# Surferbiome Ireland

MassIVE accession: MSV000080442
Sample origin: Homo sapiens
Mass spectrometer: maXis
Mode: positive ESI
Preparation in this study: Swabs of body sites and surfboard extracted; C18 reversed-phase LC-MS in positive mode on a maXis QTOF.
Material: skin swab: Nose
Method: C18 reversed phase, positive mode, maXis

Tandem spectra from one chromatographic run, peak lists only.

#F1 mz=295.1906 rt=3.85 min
m/z 295.188 = 1000 / 181.125 = 750 / 275.193 = 653 / 195.097 = 636 / 209.118 = 602 / 224.151 = 568 / 155.100 = 534 / 293.172 = 443 / 159.039 = 426 / 178.162 = 420 / 109.101 = 403 / 191.106 = 403 / 121.099 = 398 / 116.062 = 381 / 83.050 = 375 / 194.085 = 375 / 207.136 = 375 / 127.076 = 369 / 245.153 = 369 / 148.084 = 364 / 167.072 = 364 / 236.088 = 364 / 259.141 = 364 / 259.193 = 364 / 277.178 = 364 / 199.144 = 358 / 85.062 = 352 / 112.039 = 352 / 135.084 = 352 / 163.108 = 347 / 252.076 = 341 / 175.116 = 335 / 251.118 = 335 / 123.076 = 330 / 81.069 = 324 / 135.115 = 318.

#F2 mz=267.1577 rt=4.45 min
m/z 267.157 = 1000 / 249.145 = 227 / 113.105 = 192 / 175.071 = 160 / 172.109 = 151 / 121.103 = 148 / 194.110 = 146 / 251.137 = 146 / 107.086 = 144 / 121.062 = 144 / 101.057 = 139 / 249.110 = 139 / 228.127 = 134 / 187.102 = 132 / 125.057 = 130 / 173.099 = 130 / 225.065 = 127 / 100.110 = 125 / 107.910 = 125 / 151.074 = 125 / 165.126 = 125 / 123.042 = 118 / 153.094 = 116 / 137.037 = 113 / 235.084 = 113 / 173.151 = 111 / 221.061 = 111 / 249.184 = 111 / 137.096 = 109 / 214.167 = 104 / 240.192 = 102 / 198.141 = 100 / 224.166 = 95 / 155.080 = 88 / 175.103 = 88 / 179.137 = 86.

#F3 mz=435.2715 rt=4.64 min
m/z 435.272 = 1000 / 433.256 = 467 / 97.100 = 321 / 417.236 = 298 / 213.116 = 222 / 227.132 = 214 / 155.108 = 199 / 418.258 = 175 / 246.141 = 169 / 397.224 = 156 / 281.151 = 140 / 221.132 = 135 / 272.182 = 135 / 371.149 = 135 / 364.197 = 133 / 369.236 = 133 / 265.237 = 129 / 233.076 = 125 / 420.223 = 125 / 143.109 = 123 / 279.091 = 123 / 399.269 = 123 / 217.118 = 121 / 317.167 = 121 / 145.107 = 118 / 179.002 = 116 / 260.166 = 116 / 357.156 = 116 / 219.038 = 114 / 135.071 = 112 / 189.113 = 112 / 197.074 = 112 / 280.708 = 112 / 304.082 = 112 / 283.081 = 110 / 307.164 = 110.

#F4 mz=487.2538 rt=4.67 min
m/z 469.245 = 1000 / 485.119 = 735 / 227.127 = 623 / 299.147 = 534 / 189.088 = 506 / 245.146 = 442 / 157.097 = 418 / 179.108 = 398 / 228.126 = 394 / 451.267 = 394 / 485.162 = 390 / 470.236 = 377 / 97.059 = 325 / 189.110 = 321 / 205.119 = 317 / 451.237 = 317 / 451.310 = 317 / 443.758 = 313 / 267.148 = 305 / 283.150 = 301 / 462.207 = 297 / 185.133 = 293 / 297.099 = 293 / 149.101 = 289 / 222.105 = 289 / 107.081 = 285 / 165.071 = 285 / 485.208 = 285 / 176.117 = 277 / 243.097 = 277 / 333.177 = 277 / 99.045 = 273 / 139.037 = 273 / 161.099 = 273 / 287.179 = 273 / 134.105 = 269.

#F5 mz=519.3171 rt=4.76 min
m/z 517.310 = 1000 / 501.310 = 620 / 311.219 = 460 / 355.216 = 439 / 233.079 = 399 / 517.216 = 399 / 107.083 = 377 / 331.211 = 377 / 341.196 = 373 / 171.099 = 370 / 335.187 = 366 / 99.041 = 362 / 388.241 = 355 / 278.179 = 348 / 387.242 = 344 / 177.092 = 330 / 423.248 = 315 / 217.143 = 304 / 291.191 = 304 / 167.108 = 294 / 207.139 = 283 / 484.295 = 283 / 283.156 = 276 / 203.125 = 265 / 330.212 = 265 / 447.237 = 265 / 185.079 = 257 / 214.022 = 257 / 315.198 = 257 / 237.168 = 254 / 290.212 = 254 / 211.111 = 250 / 233.100 = 247 / 308.245 = 247 / 485.286 = 247 / 115.084 = 243.

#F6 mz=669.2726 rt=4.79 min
m/z 669.272 = 1000 / 609.252 = 242 / 353.193 = 229 / 549.234 = 185 / 667.363 = 121 / 191.112 = 108 / 425.261 = 107 / 169.099 = 96 / 666.380 = 96 / 131.084 = 90 / 489.214 = 89 / 610.263 = 87 / 667.312 = 86 / 107.092 = 85 / 279.154 = 85 / 481.211 = 85 / 666.364 = 83 / 429.187 = 81 / 613.312 = 79 / 666.346 = 77 / 306.134 = 74 / 415.226 = 72 / 273.160 = 70 / 203.113 = 69 / 365.136 = 69 / 529.248 = 67 / 162.104 = 65 / 241.105 = 65 / 310.955 = 63 / 95.049 = 63 / 185.098 = 63 / 195.006 = 63 / 180.144 = 62 / 295.115 = 62 / 307.134 = 62 / 143.070 = 61.

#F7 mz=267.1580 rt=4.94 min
m/z 267.157 = 1000 / 254.129 = 181 / 223.178 = 174 / 112.071 = 168 / 161.124 = 168 / 144.074 = 163 / 84.042 = 152 / 209.181 = 152 / 151.113 = 146 / 109.065 = 144 / 163.074 = 144 / 219.088 = 139 / 135.081 = 137 / 221.182 = 137 / 225.185 = 135 / 228.121 = 135 / 93.069 = 133 / 154.087 = 131 / 209.158 = 131 / 231.181 = 129 / 231.214 = 129 / 249.120 = 129 / 251.197 = 126 / 149.063 = 124 / 152.063 = 124 / 212.066 = 124 / 152.080 = 118 / 193.120 = 115 / 249.147 = 113 / 160.121 = 111 / 117.088 = 109 / 183.134 = 107 / 139.112 = 105 / 110.118 = 102 / 111.042 = 102 / 109.101 = 100.

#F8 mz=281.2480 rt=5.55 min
m/z 263.238 = 1000 / 111.115 = 907 / 165.161 = 814 / 155.105 = 693 / 147.117 = 677 / 171.137 = 657 / 245.229 = 617 / 161.132 = 581 / 133.101 = 564 / 125.134 = 512 / 264.268 = 508 / 111.078 = 484 / 97.102 = 460 / 165.126 = 456 / 109.102 = 452 / 99.082 = 436 / 137.130 = 427 / 155.143 = 411 / 95.085 = 407 / 105.069 = 403 / 139.144 = 403 / 123.119 = 387 / 163.145 = 355 / 208.185 = 355 / 221.225 = 347 / 263.160 = 343 / 153.125 = 327 / 151.113 = 323 / 246.229 = 323 / 107.090 = 319 / 141.089 = 298 / 216.179 = 298 / 156.169 = 294 / 137.095 = 290 / 155.162 = 286 / 179.140 = 282.

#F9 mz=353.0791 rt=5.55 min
m/z 353.078 = 1000 / 351.212 = 900 / 263.211 = 477 / 210.116 = 459 / 216.144 = 441 / 141.131 = 429 / 263.102 = 429 / 223.116 = 406 / 261.245 = 406 / 141.089 = 388 / 173.099 = 388 / 261.223 = 388 / 267.206 = 388 / 147.082 = 371 / 149.063 = 371 / 97.061 = 365 / 178.159 = 365 / 159.124 = 359 / 147.120 = 347 / 181.157 = 347 / 283.181 = 323 / 151.047 = 318 / 149.140 = 312 / 187.145 = 312 / 200.136 = 312 / 109.063 = 306 / 253.081 = 306 / 273.182 = 306 / 278.132 = 306 / 315.197 = 306 / 337.244 = 306 / 343.926 = 306 / 351.122 = 306 / 119.084 = 300 / 136.074 = 300 / 213.074 = 300.

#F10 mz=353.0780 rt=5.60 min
m/z 351.248 = 1000 / 261.218 = 675 / 151.113 = 650 / 209.126 = 626 / 150.064 = 618 / 262.228 = 594 / 306.673 = 594 / 351.214 = 561 / 121.099 = 545 / 147.117 = 545 / 218.150 = 537 / 109.103 = 521 / 220.145 = 521 / 87.041 = 512 / 149.058 = 512 / 159.121 = 512 / 181.122 = 512 / 185.081 = 512 / 187.148 = 512 / 351.304 = 512 / 115.041 = 504 / 293.207 = 504 / 152.102 = 496 / 193.092 = 472 / 197.060 = 472 / 334.305 = 463 / 338.279 = 463 / 165.168 = 455 / 299.176 = 455 / 346.851 = 455 / 142.124 = 447 / 330.053 = 447 / 342.199 = 439 / 95.083 = 431 / 137.093 = 431 / 239.238 = 431.

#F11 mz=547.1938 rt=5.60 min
m/z 337.104 = 1000 / 338.111 = 202 / 233.078 = 165 / 545.340 = 94 / 527.317 = 53 / 529.352 = 50 / 95.047 = 49 / 531.303 = 46 / 491.342 = 44 / 527.360 = 40.

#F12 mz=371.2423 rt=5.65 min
m/z 371.241 = 1000 / 149.059 = 449 / 118.084 = 258 / 337.231 = 258 / 369.251 = 242 / 125.135 = 239 / 239.134 = 236 / 334.386 = 233 / 135.118 = 229 / 123.116 = 220 / 155.105 = 213 / 353.663 = 207 / 111.080 = 204 / 195.136 = 204 / 224.169 = 204 / 161.088 = 201 / 117.097 = 198 / 139.001 = 198 / 327.228 = 191 / 105.032 = 188 / 147.082 = 188 / 161.020 = 188 / 229.097 = 188 / 335.259 = 188 / 337.275 = 185 / 107.086 = 182 / 119.047 = 182 / 243.205 = 182 / 261.084 = 182 / 179.068 = 178 / 225.078 = 178 / 354.164 = 175 / 307.115 = 172 / 319.262 = 172 / 359.033 = 172 / 83.085 = 169.

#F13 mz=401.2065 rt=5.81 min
m/z 401.207 = 1000 / 157.108 = 141 / 345.143 = 140 / 384.275 = 89 / 346.149 = 86 / 227.143 = 82 / 262.222 = 79 / 297.151 = 79 / 399.291 = 79 / 267.151 = 78 / 93.075 = 75 / 319.286 = 74 / 158.075 = 73 / 175.111 = 73 / 176.069 = 72 / 289.081 = 71 / 289.146 = 71 / 342.203 = 70 / 135.113 = 68 / 269.270 = 68 / 219.170 = 67 / 374.234 = 67 / 109.074 = 66 / 239.174 = 66 / 363.260 = 66 / 149.099 = 65 / 201.149 = 65 / 111.040 = 64 / 189.114 = 64 / 211.164 = 64 / 227.122 = 64 / 141.128 = 63 / 385.246 = 63 / 194.163 = 60 / 296.298 = 59 / 353.211 = 59.

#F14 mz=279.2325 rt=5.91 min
m/z 95.086 = 1000 / 93.070 = 723 / 123.114 = 710 / 251.067 = 599 / 261.215 = 566 / 117.067 = 539 / 189.059 = 533 / 81.069 = 507 / 223.080 = 474 / 243.212 = 474 / 180.980 = 454 / 155.107 = 447 / 191.086 = 434 / 163.113 = 408 / 233.138 = 408 / 223.167 = 382 / 131.095 = 375 / 173.133 = 368 / 177.163 = 362 / 245.221 = 362 / 243.159 = 349 / 83.085 = 342 / 224.074 = 336 / 251.099 = 336 / 261.250 = 336 / 235.142 = 316 / 263.237 = 316 / 164.041 = 309 / 178.125 = 309 / 261.185 = 309 / 115.054 = 303 / 167.095 = 303 / 207.065 = 303 / 277.215 = 303 / 268.129 = 296 / 194.130 = 289.

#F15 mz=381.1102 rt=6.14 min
m/z 381.109 = 1000 / 201.153 = 140 / 300.680 = 114 / 90.062 = 107 / 163.072 = 106 / 109.093 = 103 / 125.096 = 98 / 307.279 = 98 / 133.105 = 94 / 285.258 = 94 / 337.227 = 92 / 113.058 = 91 / 252.004 = 91 / 258.166 = 91 / 351.692 = 91 / 171.101 = 89 / 208.141 = 87 / 195.120 = 84 / 115.111 = 83 / 237.069 = 81 / 313.182 = 81 / 361.232 = 81 / 97.102 = 77 / 365.232 = 77 / 225.187 = 75 / 347.199 = 75 / 365.126 = 72 / 147.077 = 69 / 321.236 = 69 / 379.300 = 69 / 127.939 = 68 / 361.285 = 68 / 302.219 = 66 / 323.255 = 66 / 277.152 = 64 / 366.267 = 61.

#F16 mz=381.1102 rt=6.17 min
m/z 381.113 = 1000 / 233.186 = 272 / 221.152 = 186 / 379.172 = 183 / 145.104 = 181 / 307.247 = 181 / 196.123 = 178 / 111.078 = 164 / 379.258 = 164 / 238.222 = 162 / 379.300 = 159 / 96.088 = 156 / 215.023 = 148 / 237.222 = 146 / 311.295 = 146 / 365.240 = 146 / 83.088 = 143 / 84.055 = 143 / 324.157 = 137 / 251.130 = 135 / 364.276 = 132 / 115.073 = 129 / 237.128 = 127 / 263.201 = 127 / 363.290 = 124 / 153.126 = 121 / 251.165 = 121 / 292.128 = 121 / 111.053 = 119 / 133.092 = 119 / 321.246 = 119 / 265.176 = 116 / 362.294 = 113 / 90.998 = 111 / 328.332 = 111 / 167.018 = 108.

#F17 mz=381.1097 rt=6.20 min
m/z 381.112 = 1000 / 227.137 = 197 / 159.119 = 155 / 131.093 = 148 / 379.358 = 148 / 101.095 = 143 / 135.117 = 141 / 247.174 = 141 / 209.092 = 136 / 260.082 = 131 / 111.118 = 129 / 201.160 = 129 / 379.274 = 129 / 379.199 = 124 / 341.203 = 122 / 365.228 = 122 / 103.049 = 117 / 363.297 = 117 / 207.216 = 112 / 135.080 = 108 / 210.128 = 108 / 141.128 = 105 / 188.150 = 105 / 347.270 = 105 / 365.145 = 103 / 357.200 = 101 / 180.221 = 98 / 266.212 = 96 / 323.191 = 91 / 279.217 = 89 / 109.099 = 84 / 295.815 = 84 / 213.155 = 80 / 218.168 = 77 / 355.220 = 77 / 337.201 = 75.

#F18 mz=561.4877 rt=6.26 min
m/z 561.487 = 1000 / 543.470 = 129 / 559.386 = 125 / 227.127 = 121 / 383.210 = 100 / 545.333 = 81 / 189.111 = 77 / 166.086 = 66 / 559.327 = 64 / 133.086 = 64 / 155.102 = 62 / 352.748 = 61 / 209.154 = 60 / 243.158 = 60 / 139.074 = 55 / 321.239 = 55 / 191.176 = 53 / 527.324 = 51 / 371.241 = 50 / 177.108 = 48 / 213.114 = 47 / 384.203 = 47 / 541.369 = 43 / 146.090 = 42 / 433.396 = 42 / 291.239 = 40 / 528.333 = 40 / 127.113 = 38 / 139.112 = 38 / 283.177 = 38 / 165.088 = 37 / 405.375 = 37 / 529.340 = 37 / 131.063 = 36 / 201.151 = 36 / 317.261 = 36.

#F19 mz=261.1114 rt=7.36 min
m/z 261.110 = 1000 / 208.090 = 112 / 222.117 = 110 / 243.221 = 100 / 219.214 = 91 / 168.065 = 89 / 216.182 = 75 / 227.162 = 71 / 165.127 = 68 / 151.108 = 66 / 209.149 = 66 / 221.081 = 62 / 229.787 = 57 / 245.234 = 57 / 225.155 = 55 / 137.963 = 39 / 109.097 = 29 / 258.847 = 21 / 208.170 = 19 / 149.009 = 10 / 230.873 = 10.

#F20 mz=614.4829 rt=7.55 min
m/z 614.484 = 1000 / 133.084 = 380 / 180.992 = 370 / 595.319 = 319 / 597.440 = 232 / 207.139 = 205 / 152.994 = 188 / 177.113 = 188 / 415.254 = 156 / 113.102 = 150 / 162.983 = 145 / 117.105 = 141 / 183.134 = 141 / 595.440 = 141 / 125.128 = 140 / 134.091 = 132 / 155.070 = 129 / 311.260 = 129 / 190.115 = 123 / 237.046 = 123 / 413.369 = 123 / 89.061 = 120 / 95.087 = 120 / 133.112 = 120 / 142.098 = 118 / 189.160 = 118 / 309.174 = 116 / 487.203 = 116 / 612.500 = 116 / 111.080 = 114 / 212.083 = 114 / 243.137 = 114 / 146.091 = 112 / 391.294 = 112 / 180.833 = 111 / 195.095 = 111.

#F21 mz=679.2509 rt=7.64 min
m/z 365.136 = 1000 / 337.107 = 397 / 366.138 = 192 / 338.109 = 90 / 677.454 = 74 / 365.187 = 71.

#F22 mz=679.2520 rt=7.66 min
m/z 365.136 = 1000 / 337.105 = 641 / 366.142 = 272 / 677.454 = 132 / 676.460 = 113 / 338.109 = 111 / 339.106 = 61 / 189.108 = 51 / 232.131 = 48 / 311.878 = 48 / 183.139 = 47 / 353.286 = 42 / 367.153 = 42 / 99.087 = 41 / 475.377 = 41.

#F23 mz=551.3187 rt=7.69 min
m/z 551.321 = 1000 / 477.241 = 131 / 513.378 = 131 / 451.260 = 97 / 313.273 = 77 / 549.377 = 69 / 295.194 = 63 / 275.148 = 58 / 314.280 = 58 / 292.689 = 56 / 153.082 = 52 / 331.214 = 52 / 432.375 = 51 / 507.368 = 51 / 155.117 = 50 / 201.113 = 50 / 210.093 = 50 / 257.142 = 50 / 496.267 = 50 / 536.381 = 50 / 537.510 = 50 / 282.278 = 49 / 285.003 = 49 / 211.102 = 47 / 193.124 = 46 / 95.084 = 46 / 231.121 = 46 / 175.137 = 45 / 127.115 = 43 / 143.081 = 43 / 233.116 = 43 / 283.262 = 43 / 299.255 = 43 / 167.141 = 43 / 478.250 = 42 / 498.265 = 42.

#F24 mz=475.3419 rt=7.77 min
m/z 191.180 = 1000 / 475.337 = 978 / 429.338 = 742 / 313.276 = 665 / 457.331 = 625 / 441.356 = 606 / 165.165 = 565 / 183.061 = 516 / 123.118 = 498 / 331.287 = 484 / 203.132 = 480 / 275.274 = 471 / 473.330 = 471 / 137.058 = 466 / 442.371 = 457 / 439.318 = 412 / 465.323 = 407 / 411.323 = 371 / 365.321 = 366 / 430.345 = 362 / 443.310 = 357 / 460.348 = 353 / 129.095 = 348 / 240.146 = 348 / 375.307 = 335 / 89.063 = 330 / 99.047 = 330 / 149.129 = 330 / 395.315 = 330 / 259.159 = 326 / 458.337 = 326 / 281.157 = 321 / 457.373 = 317 / 225.137 = 312 / 257.155 = 312 / 373.722 = 312.

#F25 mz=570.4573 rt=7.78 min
m/z 570.458 = 1000 / 553.426 = 617 / 313.279 = 539 / 177.109 = 472 / 567.391 = 287 / 139.112 = 280 / 227.128 = 277 / 359.259 = 277 / 119.054 = 273 / 423.231 = 270 / 311.272 = 266 / 89.060 = 259 / 551.393 = 255 / 111.078 = 238 / 146.179 = 238 / 141.012 = 234 / 209.122 = 227 / 538.409 = 227 / 173.177 = 220 / 101.058 = 216 / 180.072 = 216 / 550.401 = 216 / 83.876 = 213 / 273.192 = 213 / 275.147 = 213 / 451.213 = 213 / 151.076 = 209 / 130.095 = 206 / 269.250 = 206 / 539.400 = 206 / 211.088 = 202 / 149.053 = 199 / 281.097 = 199 / 326.243 = 199 / 217.144 = 195 / 360.062 = 195.

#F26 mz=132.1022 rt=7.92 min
m/z 132.104 = 1000 / 86.095 = 384 / 111.019 = 260 / 118.963 = 109 / 109.018 = 105 / 103.102 = 89 / 101.011 = 86 / 120.023 = 69 / 86.121 = 64 / 117.972 = 62 / 108.904 = 50 / 109.036 = 45 / 108.850 = 34.

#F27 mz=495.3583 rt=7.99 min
m/z 495.365 = 1000 / 493.370 = 481 / 381.270 = 472 / 493.362 = 472 / 139.079 = 375 / 253.214 = 370 / 166.104 = 361 / 478.354 = 356 / 103.041 = 333 / 484.368 = 310 / 477.382 = 301 / 205.090 = 296 / 105.071 = 287 / 460.388 = 287 / 441.378 = 282 / 177.113 = 278 / 366.373 = 273 / 203.158 = 269 / 141.090 = 264 / 217.129 = 264 / 480.391 = 264 / 95.085 = 259 / 252.992 = 259 / 347.240 = 259 / 382.286 = 259 / 184.076 = 255 / 459.352 = 255 / 447.328 = 250 / 98.070 = 245 / 195.139 = 245 / 231.175 = 245 / 477.370 = 245 / 221.190 = 236 / 125.095 = 231 / 149.058 = 231 / 151.115 = 231.

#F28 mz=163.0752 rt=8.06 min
m/z 163.078 = 1000 / 105.034 = 563 / 148.079 = 268 / 123.080 = 218 / 103.037 = 195 / 105.073 = 82.

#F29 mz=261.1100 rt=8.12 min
m/z 261.111 = 1000 / 209.152 = 90 / 184.881 = 86 / 118.062 = 85 / 204.137 = 79 / 128.074 = 74 / 159.111 = 74 / 193.101 = 60 / 244.121 = 60 / 227.167 = 55 / 193.148 = 35 / 183.091 = 26 / 243.202 = 22 / 74.888 = 8.

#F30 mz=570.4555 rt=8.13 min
m/z 570.457 = 1000 / 553.428 = 397 / 133.087 = 274 / 554.422 = 258 / 568.462 = 212 / 221.140 = 167 / 177.115 = 158 / 182.118 = 158 / 337.282 = 155 / 326.264 = 153 / 339.337 = 148 / 517.482 = 148 / 568.886 = 148 / 567.376 = 146 / 169.185 = 144 / 325.278 = 144 / 197.115 = 139 / 217.145 = 139 / 235.163 = 139 / 99.120 = 137 / 109.096 = 137 / 207.130 = 137 / 257.027 = 137 / 315.232 = 137 / 99.043 = 135 / 183.104 = 135 / 211.025 = 135 / 237.112 = 135 / 467.354 = 135 / 134.089 = 132 / 535.402 = 132 / 283.155 = 130 / 313.319 = 130 / 415.278 = 130 / 159.141 = 128 / 165.086 = 128.

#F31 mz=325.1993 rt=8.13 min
m/z 325.200 = 1000 / 95.082 = 157 / 283.137 = 148 / 209.011 = 124 / 245.193 = 124 / 191.125 = 122 / 169.084 = 117 / 195.136 = 117 / 234.161 = 117 / 284.929 = 117 / 181.087 = 112 / 285.275 = 110 / 80.946 = 107 / 175.113 = 91 / 309.167 = 91 / 267.267 = 88 / 320.392 = 84 / 206.830 = 79.

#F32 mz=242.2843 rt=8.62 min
m/z 242.287 = 1000 / 209.161 = 146 / 224.077 = 133 / 208.851 = 119 / 207.145 = 104 / 227.206 = 102 / 183.142 = 96 / 85.097 = 94 / 125.129 = 92 / 95.101 = 73 / 99.081 = 73 / 117.034 = 38 / 86.099 = 31 / 224.142 = 31.

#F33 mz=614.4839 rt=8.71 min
m/z 614.484 = 1000 / 177.111 = 511 / 133.089 = 402 / 133.106 = 359 / 412.372 = 319 / 311.194 = 308 / 297.247 = 297 / 415.255 = 290 / 612.493 = 286 / 286.183 = 275 / 113.130 = 268 / 179.121 = 261 / 149.101 = 257 / 299.257 = 257 / 598.454 = 257 / 90.063 = 254 / 430.373 = 254 / 308.266 = 239 / 137.096 = 235 / 191.103 = 235 / 193.145 = 235 / 213.155 = 235 / 361.186 = 235 / 119.084 = 232 / 577.442 = 232 / 597.446 = 232 / 168.083 = 228 / 183.236 = 228 / 109.101 = 225 / 375.169 = 225 / 496.425 = 225 / 232.098 = 221 / 292.223 = 221 / 311.696 = 217 / 237.152 = 214 / 277.193 = 214.

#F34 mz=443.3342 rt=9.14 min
m/z 443.337 = 1000 / 315.095 = 136 / 337.315 = 106 / 204.126 = 88 / 132.098 = 84 / 389.166 = 81 / 238.102 = 80 / 284.172 = 80 / 333.121 = 77 / 441.304 = 72 / 125.058 = 68 / 441.207 = 65 / 227.944 = 64 / 343.160 = 64 / 152.991 = 63 / 381.681 = 63 / 283.107 = 60 / 179.066 = 59 / 233.079 = 59 / 289.113 = 59 / 390.170 = 59 / 402.378 = 58 / 180.991 = 57 / 371.168 = 57 / 310.276 = 56 / 402.186 = 56 / 127.111 = 54 / 164.039 = 54 / 409.257 = 54 / 163.128 = 53 / 87.041 = 52 / 441.417 = 52 / 176.136 = 51 / 425.341 = 51 / 231.048 = 49 / 411.347 = 49.

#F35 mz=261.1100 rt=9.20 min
m/z 261.110 = 1000 / 221.235 = 94 / 209.152 = 58 / 160.088 = 54 / 167.144 = 52 / 203.096 = 52 / 196.965 = 50 / 76.956 = 49 / 160.068 = 47 / 219.152 = 44 / 215.139 = 43 / 184.095 = 42 / 244.124 = 42 / 220.130 = 39 / 259.173 = 38 / 225.146 = 37 / 161.065 = 27 / 100.963 = 6.

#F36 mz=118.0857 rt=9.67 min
m/z 118.086 = 1000 / 95.755 = 26.

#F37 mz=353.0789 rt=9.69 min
m/z 351.213 = 1000 / 226.963 = 421 / 334.299 = 369 / 350.903 = 341 / 219.975 = 327 / 187.110 = 318 / 151.104 = 304 / 176.976 = 285 / 337.100 = 280 / 211.095 = 262 / 311.998 = 257 / 285.068 = 252 / 87.039 = 248 / 319.060 = 248 / 265.137 = 234 / 334.178 = 224 / 351.124 = 224 / 223.140 = 220 / 313.182 = 220 / 323.135 = 206 / 85.101 = 201 / 145.088 = 201 / 285.125 = 201 / 217.086 = 196 / 310.178 = 187 / 184.085 = 182 / 335.179 = 168 / 231.118 = 164 / 314.175 = 164 / 351.166 = 164 / 291.253 = 154 / 350.657 = 126.

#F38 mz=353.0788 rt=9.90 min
m/z 351.209 = 1000 / 353.082 = 588 / 235.167 = 375 / 90.973 = 366 / 117.088 = 262 / 351.121 = 258 / 226.949 = 253 / 237.036 = 253 / 296.227 = 249 / 350.888 = 244 / 115.107 = 222 / 185.136 = 208 / 337.220 = 204 / 158.963 = 199 / 351.275 = 195 / 80.948 = 190 / 218.924 = 186 / 293.132 = 186 / 155.105 = 181 / 216.928 = 177 / 333.193 = 177 / 211.095 = 172 / 305.091 = 167 / 268.146 = 163 / 190.886 = 158 / 217.927 = 136 / 318.726 = 118 / 348.219 = 104 / 231.732 = 95 / 335.908 = 95 / 334.692 = 91 / 305.241 = 86 / 230.140 = 68.

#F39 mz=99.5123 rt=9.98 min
m/z 97.010 = 1000 / 88.004 = 951 / 87.004 = 828 / 96.012 = 664 / 88.021 = 383 / 98.006 = 312 / 78.998 = 243 / 97.030 = 221 / 88.997 = 216 / 79.015 = 167 / 77.999 = 156 / 84.995 = 142 / 90.947 = 134.

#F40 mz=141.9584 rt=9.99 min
m/z 97.968 = 1000 / 86.948 = 973 / 128.954 = 933 / 85.038 = 905 / 118.950 = 797 / 117.959 = 770 / 88.930 = 757 / 84.962 = 730 / 96.971 = 676 / 113.961 = 649 / 115.964 = 649 / 131.982 = 595 / 108.960 = 568 / 124.000 = 500 / 113.861 = 487 / 82.025 = 473 / 82.012 = 379.
